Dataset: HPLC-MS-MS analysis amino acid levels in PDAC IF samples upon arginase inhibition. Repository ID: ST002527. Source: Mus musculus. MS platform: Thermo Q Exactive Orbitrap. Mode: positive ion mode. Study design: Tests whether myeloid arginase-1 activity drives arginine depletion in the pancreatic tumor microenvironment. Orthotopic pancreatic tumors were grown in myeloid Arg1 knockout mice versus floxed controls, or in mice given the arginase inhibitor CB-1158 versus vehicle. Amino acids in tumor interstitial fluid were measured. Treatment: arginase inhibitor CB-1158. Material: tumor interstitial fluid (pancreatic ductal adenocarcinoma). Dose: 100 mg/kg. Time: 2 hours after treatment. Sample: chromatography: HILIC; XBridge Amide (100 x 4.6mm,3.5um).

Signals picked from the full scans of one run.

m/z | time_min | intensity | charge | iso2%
490.291 | 5.84 | 7.3e4 | - | -
417.154 | 5.84 | 5.5e4 | - | -
368.264 | 5.84 | 5.4e4 | - | -
317.189 | 5.84 | 5.4e4 | - | -
316.920 | 5.84 | 4.7e4 | - | -
389.193 | 5.84 | 4.5e4 | - | -
169.133 | 5.84 | 3.6e4 | - | -
170.117 | 5.84 | 3.5e4 | - | -
211.273 | 5.84 | 3.3e4 | - | -
328.248 | 5.86 | 6.2e5 | 1 | 34
340.248 | 5.86 | 4.4e5 | 1 | -
414.321 | 5.86 | 3.3e5 | 1 | -
234.917 | 5.86 | 1.6e5 | - | -
434.180 | 5.86 | 1.6e5 | 1 | -
492.249 | 5.86 | 1.3e5 | - | -
476.275 | 5.86 | 9.8e4 | - | -
298.185 | 5.86 | 8.8e4 | - | -
337.237 | 5.86 | 6.5e4 | - | -
452.277 | 5.86 | 5.7e4 | - | -
230.115 | 5.86 | 3.8e4 | - | -
118.830 | 5.86 | 3.5e4 | - | -
440.313 | 5.88 | 2.4e5 | 1 | -
182.190 | 5.88 | 1.6e5 | - | -
409.197 | 5.88 | 8.9e4 | - | -
459.351 | 5.88 | 7.8e4 | - | -
455.110 | 5.88 | 7.6e4 | - | -
354.985 | 5.88 | 6.6e4 | - | -
179.154 | 5.88 | 3.8e4 | - | -
412.305 | 5.91 | 2.4e5 | 1 | -
282.191 | 5.91 | 1.7e5 | - | -
382.258 | 5.91 | 1.5e5 | - | -
183.113 | 5.91 | 1.2e5 | - | -
370.269 | 5.91 | 9.6e4 | - | -
269.126 | 5.91 | 7.5e4 | - | -
127.050 | 5.91 | 7.3e4 | - | -
214.141 | 5.91 | 6.6e4 | - | -
288.178 | 5.91 | 5.4e4 | - | -
239.079 | 5.91 | 5.4e4 | - | -
212.164 | 5.91 | 5.0e4 | - | -
234.185 | 5.91 | 4.8e4 | - | -
253.141 | 5.91 | 4.6e4 | - | -
400.291 | 5.91 | 4.2e4 | - | -
116.071 | 5.93 | 8.9e5 | - | -
259.176 | 5.93 | 4.2e5 | 1 | -
338.232 | 5.93 | 3.8e5 | 1 | -
388.305 | 5.93 | 3.8e5 | 1 | -
303.120 | 5.93 | 2.6e5 | - | -
266.196 | 5.93 | 2.4e5 | - | -
276.199 | 5.93 | 1.9e5 | - | -
288.228 | 5.93 | 1.6e5 | - | -
231.170 | 5.93 | 1.4e5 | - | -
429.295 | 5.93 | 1.3e5 | 1 | -
168.113 | 5.93 | 1.2e5 | - | -
154.086 | 5.93 | 1.1e5 | - | -
262.180 | 5.93 | 9.2e4 | - | -
443.321 | 5.93 | 9.0e4 | - | -
286.249 | 5.93 | 7.3e4 | - | -
165.113 | 5.93 | 6.6e4 | - | -
152.070 | 5.93 | 6.1e4 | - | -
253.152 | 5.93 | 5.6e4 | - | -
410.289 | 5.93 | 5.5e4 | - | -
181.036 | 5.93 | 4.2e4 | - | -
261.217 | 5.93 | 4.1e4 | - | -
351.157 | 5.93 | 4.0e4 | - | -
233.078 | 5.93 | 3.8e4 | - | -
217.166 | 5.93 | 3.3e4 | - | -
274.183 | 5.96 | 8.3e5 | 1 | -
386.289 | 5.96 | 5.0e5 | 1 | -
153.090 | 5.96 | 3.2e5 | - | -
178.159 | 5.96 | 1.6e5 | - | -
480.277 | 5.96 | 1.1e5 | - | -
301.187 | 5.96 | 6.2e4 | - | -
498.286 | 5.96 | 4.6e4 | - | -
422.194 | 5.96 | 4.4e4 | - | -
276.217 | 5.96 | 4.4e4 | - | -
302.243 | 5.96 | 3.8e4 | - | -
232.190 | 5.96 | 3.5e4 | - | -
246.206 | 5.98 | 5.8e5 | 1 | -
172.972 | 5.98 | 4.5e5 | - | -
384.274 | 5.98 | 4.2e5 | 1 | -
188.946 | 5.98 | 4.2e5 | - | -
117.113 | 5.98 | 3.8e5 | - | -
174.185 | 5.98 | 1.4e5 | - | -
156.998 | 5.98 | 1.1e5 | - | -
232.993 | 5.98 | 1.1e5 | - | -
155.087 | 5.98 | 1.0e5 | - | -
478.399 | 5.98 | 9.7e4 | - | -
220.169 | 5.98 | 9.0e4 | - | -
113.034 | 5.98 | 8.9e4 | - | -
154.050 | 5.98 | 8.5e4 | - | -
190.944 | 5.98 | 6.0e4 | - | -
190.180 | 5.98 | 5.4e4 | - | -
260.222 | 5.98 | 5.3e4 | - | -
177.066 | 5.98 | 4.6e4 | - | -
161.092 | 5.98 | 4.5e4 | - | -
290.233 | 5.98 | 4.0e4 | - | -
197.039 | 6.00 | 5.5e5 | - | -
158.843 | 6.00 | 3.7e5 | - | -
156.845 | 6.00 | 3.4e5 | - | -
312.216 | 6.00 | 2.9e5 | 1 | -
262.201 | 6.00 | 2.8e5 | 1 | -
360.274 | 6.00 | 2.1e5 | - | -
142.869 | 6.00 | 1.5e5 | - | -
473.264 | 6.00 | 1.4e5 | 1 | -
165.138 | 6.00 | 1.1e5 | - | -
275.068 | 6.00 | 1.1e5 | - | -
217.019 | 6.00 | 9.5e4 | - | -
302.232 | 6.00 | 7.6e4 | - | -
243.958 | 6.00 | 5.2e4 | - | -
310.221 | 6.00 | 4.9e4 | - | -
169.097 | 6.00 | 4.5e4 | - | -
145.108 | 6.00 | 4.4e4 | - | -
230.211 | 6.00 | 4.2e4 | - | -
194.154 | 6.00 | 4.2e4 | - | -
160.841 | 6.00 | 4.1e4 | - | -
175.047 | 6.00 | 3.9e4 | - | -
292.094 | 6.00 | 3.7e4 | - | -
241.093 | 6.00 | 3.6e4 | - | -
191.022 | 6.00 | 3.4e4 | - | -
358.258 | 6.03 | 3.9e5 | 1 | -
140.871 | 6.03 | 1.5e5 | - | -
192.138 | 6.03 | 7.8e4 | - | -
248.164 | 6.03 | 6.8e4 | - | -
486.327 | 6.03 | 5.9e4 | - | -
442.300 | 6.03 | 5.0e4 | - | -
147.076 | 6.03 | 4.7e4 | - | -
241.960 | 6.03 | 4.5e4 | - | -
168.065 | 6.05 | 2.5e5 | - | -
214.159 | 6.05 | 1.8e5 | - | -
463.230 | 6.05 | 1.0e5 | - | -
336.216 | 6.05 | 8.0e4 | - | -
150.055 | 6.05 | 5.9e4 | - | -
419.204 | 6.05 | 5.3e4 | - | -
403.229 | 6.05 | 5.2e4 | - | -
447.257 | 6.05 | 4.5e4 | - | -
338.966 | 6.05 | 3.9e4 | - | -
375.177 | 6.05 | 3.7e4 | - | -
369.107 | 6.08 | 2.6e5 | - | -
202.969 | 6.08 | 1.9e5 | - | -
262.982 | 6.08 | 1.1e5 | - | -
353.133 | 6.08 | 1.1e5 | - | -
200.164 | 6.08 | 1.0e5 | - | -
300.216 | 6.08 | 6.8e4 | - | -
407.063 | 6.08 | 5.2e4 | - | -
296.927 | 6.08 | 4.8e4 | - | -
391.089 | 6.08 | 4.5e4 | - | -
360.958 | 6.08 | 4.2e4 | - | -
348.156 | 6.08 | 4.0e4 | - | -
206.027 | 6.08 | 3.9e4 | - | -
398.274 | 6.08 | 3.8e4 | - | -
241.203 | 6.08 | 3.5e4 | - | -
287.125 | 6.10 | 4.7e5 | 1 | -
278.955 | 6.10 | 3.0e5 | - | -
325.081 | 6.10 | 8.9e4 | - | -
198.010 | 6.10 | 7.5e4 | - | -
195.149 | 6.10 | 5.0e4 | - | -
354.941 | 6.10 | 4.9e4 | - | -
166.054 | 6.10 | 3.6e4 | - | -
379.993 | 6.10 | 3.4e4 | - | -
248.168 | 6.13 | 2.7e5 | - | -
240.065 | 6.13 | 2.5e5 | - | -
167.048 | 6.13 | 1.4e5 | - | -
245.099 | 6.13 | 1.3e5 | - | -
487.234 | 6.13 | 1.0e5 | 2 | -
308.185 | 6.13 | 8.8e4 | - | -
261.073 | 6.13 | 8.1e4 | - | -
200.004 | 6.13 | 5.2e4 | - | -
481.160 | 6.13 | 5.1e4 | - | -
424.227 | 6.13 | 4.8e4 | - | -
234.149 | 6.13 | 4.2e4 | - | -
208.075 | 6.13 | 3.9e4 | - | -
348.274 | 6.13 | 3.6e4 | - | -
479.806 | 6.15 | 8.0e5 | 2 | -
490.271 | 6.15 | 3.5e5 | 2 | -
206.077 | 6.15 | 2.7e5 | - | -
468.256 | 6.15 | 1.7e5 | 2 | -
243.098 | 6.15 | 1.4e5 | - | -
389.204 | 6.15 | 9.7e4 | - | -
226.048 | 6.15 | 7.7e4 | - | -
482.285 | 6.15 | 7.5e4 | - | -
491.147 | 6.15 | 5.8e4 | - | -
479.248 | 6.15 | 5.5e4 | - | -
316.194 | 6.15 | 5.3e4 | - | -
251.077 | 6.15 | 5.1e4 | - | -
486.815 | 6.15 | 4.5e4 | - | -
356.242 | 6.15 | 4.4e4 | - | -
263.031 | 6.15 | 4.4e4 | - | -
498.223 | 6.15 | 3.7e4 | - | -
241.025 | 6.15 | 3.5e4 | - | -
223.117 | 6.15 | 3.3e4 | - | -
286.201 | 6.17 | 9.2e5 | 1 | -
388.269 | 6.17 | 5.9e5 | 1 | -
409.198 | 6.17 | 4.9e5 | 1 | -
457.794 | 6.17 | 3.5e5 | 2 | -
335.221 | 6.17 | 2.1e5 | - | -
116.794 | 6.17 | 2.0e5 | - | -
393.225 | 6.17 | 1.6e5 | - | -
125.000 | 6.17 | 1.2e5 | - | -
306.238 | 6.17 | 1.2e5 | - | -
477.233 | 6.17 | 9.5e4 | - | -
